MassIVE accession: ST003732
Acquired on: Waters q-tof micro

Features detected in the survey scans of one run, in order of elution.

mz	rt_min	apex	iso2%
790.559	3.67	2.1e3	-
791.555	3.67	1.8e3	-
820.510	3.68	8.4e3	20
894.540	3.68	1.9e3	-
762.583	3.68	1.4e3	-
678.519	3.69	2.1e3	-
740.533	3.69	1.6e3	-
879.576	3.69	3.8e3	-
764.510	3.70	1.6e3	-
829.581	3.70	1.5e3	-
789.595	3.70	1.4e3	-
790.535	3.70	4.7e3	-
764.564	3.70	2.3e3	-
870.528	3.70	2.5e3	-
853.562	3.71	2.0e3	-
810.500	3.71	1.9e3	-
743.483	3.71	3.5e3	-
778.599	3.72	2.6e3	-
738.500	3.72	2.0e3	-
730.450	3.72	1.7e3	-
550.492	3.72	5.0e3	-
771.515	3.72	2.7e3	-
748.520	3.72	1.8e3	-
800.575	3.72	1.5e3	-
789.529	3.73	1.0e4	-
818.502	3.73	4.0e3	-
612.557	3.73	1.7e3	-
747.519	3.73	2.9e3	-
878.574	3.73	7.6e3	-
836.537	3.73	4.2e3	-
897.551	3.73	1.8e3	-
716.524	3.74	8.7e3	-
870.540	3.74	2.8e3	-
765.549	3.74	2.7e3	-
708.554	3.74	2.7e3	-
730.461	3.74	1.5e3	-
788.590	3.74	2.5e3	-
712.494	3.74	3.9e3	-
766.554	3.74	2.4e3	-
760.581	3.74	2.2e3	-
654.537	3.74	1.9e3	-
883.532	3.75	2.9e3	-
654.529	3.75	1.5e3	-
603.526	3.75	3.2e3	-
750.567	3.75	1.9e3	-
613.533	3.75	1.6e3	-
764.554	3.75	9.2e3	-
912.570	3.75	2.7e3	-
929.595	3.75	2.1e3	-
837.550	3.75	1.4e3	-
693.527	3.76	5.3e3	-
662.478	3.76	3.0e3	-
1181.821	3.76	1.4e3	-
840.553	3.77	3.5e3	22
694.521	3.77	1.6e3	-
846.526	3.77	6.2e3	-
740.549	3.77	5.6e3	-
810.597	3.77	3.9e3	-
896.530	3.77	2.3e3	-
797.513	3.77	1.6e3	-
741.570	3.77	1.5e3	-
724.544	3.77	2.9e3	-
844.591	3.77	1.7e3	-
838.542	3.78	1.7e3	-
790.572	3.78	9.5e3	-
814.614	3.78	2.2e3	-
873.546	3.78	2.0e3	-
766.541	3.78	3.3e3	-
694.529	3.78	1.4e3	-
699.544	3.79	5.1e3	-
613.521	3.79	3.8e3	-
715.508	3.79	1.4e3	-
847.527	3.79	2.7e3	-
760.496	3.79	2.3e3	-
714.531	3.79	2.2e3	-
819.512	3.79	3.4e3	-
770.497	3.79	1.8e3	-
904.603	3.79	1.6e3	-
597.487	3.79	1.5e3	-
845.590	3.80	1.4e3	-
734.566	3.80	4.0e3	-
870.527	3.80	3.1e3	-
698.554	3.80	2.5e3	-
680.547	3.80	2.3e3	-
811.596	3.80	1.5e3	-
710.475	3.80	1.4e3	-
908.612	3.80	1.7e3	-
844.528	3.82	8.7e3	-
720.493	3.82	4.1e3	-
770.562	3.82	1.7e3	-
810.588	3.82	3.4e3	-
338.339	3.82	2.2e3	-
896.541	3.83	2.6e3	-
816.553	3.83	1.8e3	-
726.505	3.83	3.7e3	-
702.554	3.83	2.6e3	-
313.275	3.83	1.7e3	-
814.580	3.83	3.8e3	-
864.618	3.83	1.6e3	-
797.521	3.83	1.4e3	-
878.573	3.84	5.2e3	-
662.510	3.84	4.8e3	-
814.611	3.84	2.8e3	-
741.549	3.84	1.6e3	-
815.587	3.84	2.5e3	-
794.575	3.85	5.3e3	-
739.533	3.85	4.4e3	-
738.554	3.85	3.4e3	-
815.537	3.85	3.0e3	-
798.538	3.85	1.5e3	-
920.555	3.85	1.5e3	-
835.541	3.85	1.4e3	-
651.535	3.85	3.5e3	-
740.551	3.85	3.2e3	-
338.341	3.85	2.3e3	-
911.584	3.85	2.1e3	-
863.536	3.85	1.8e3	-
862.550	3.86	3.9e3	-
819.588	3.86	1.9e3	-
744.546	3.86	1.5e3	-
768.485	3.86	3.9e3	-
777.554	3.86	1.8e3	-
775.548	3.86	3.2e3	-
760.568	3.86	2.4e3	-
704.599	3.86	1.8e3	-
339.290	3.87	1.1e4	-
736.584	3.87	9.2e3	-
727.515	3.87	6.8e3	-
734.557	3.87	2.0e3	-
730.466	3.87	1.5e3	-
904.589	3.87	1.1e4	17
910.551	3.87	1.9e3	-
746.513	3.87	4.4e3	-
740.530	3.87	3.8e3	-
688.536	3.87	2.1e3	-
844.583	3.88	4.1e3	-
844.515	3.88	1.8e3	-
845.601	3.88	1.8e3	-
715.506	3.88	4.9e3	-
909.546	3.88	4.3e3	-
1192.804	3.88	3.5e3	37
829.678	3.88	2.4e3	-
729.520	3.88	1.6e3	-
721.583	3.88	7.3e3	15
881.587	3.88	1.8e3	-
916.581	3.88	1.7e3	-
885.546	3.88	1.4e3	-
639.535	3.89	7.7e3	-
777.547	3.89	2.2e3	-
590.517	3.89	2.1e3	-
820.522	3.89	1.0e4	-
890.575	3.89	3.9e3	-
855.569	3.89	3.7e3	-
754.525	3.89	2.6e3	-
870.542	3.89	2.6e3	-
900.568	3.89	1.9e3	-
880.583	3.89	3.0e3	-
777.527	3.89	2.5e3	-
814.527	3.89	2.2e3	-
878.557	3.89	2.1e3	-
796.509	3.89	1.8e3	-
895.534	3.89	1.6e3	-
873.549	3.90	9.2e3	13
689.490	3.90	2.3e3	-
786.504	3.90	2.0e3	-
845.529	3.90	1.4e3	-
715.511	3.90	7.2e3	-
640.538	3.90	4.1e3	-
899.565	3.90	3.4e3	-
891.582	3.90	1.6e3	-
774.562	3.90	1.4e3	-
736.481	3.90	1.4e3	-
840.624	3.91	2.1e3	-
880.609	3.91	2.0e3	-
850.552	3.91	1.5e3	-
916.591	3.91	2.2e3	-
705.574	3.91	1.8e3	-
810.524	3.91	1.7e3	-
809.506	3.91	1.7e3	-
880.574	3.91	1.4e3	-
589.519	3.91	7.7e3	-
872.553	3.91	7.1e3	-
756.481	3.91	4.2e3	-
585.524	3.91	2.7e3	-
845.569	3.91	2.5e3	-
716.511	3.91	2.2e3	-
786.581	3.92	2.7e3	-
883.613	3.92	2.4e3	-
814.557	3.92	1.7e3	-
573.492	3.92	1.7e3	-
623.500	3.92	1.4e3	-
791.544	3.92	8.0e3	-
849.547	3.92	2.6e3	-
818.581	3.92	2.0e3	-
611.541	3.92	7.9e3	-
871.566	3.92	7.0e3	-
786.516	3.92	3.7e3	-
667.534	3.92	2.7e3	-
702.485	3.93	3.5e3	-
808.502	3.93	2.7e3	-
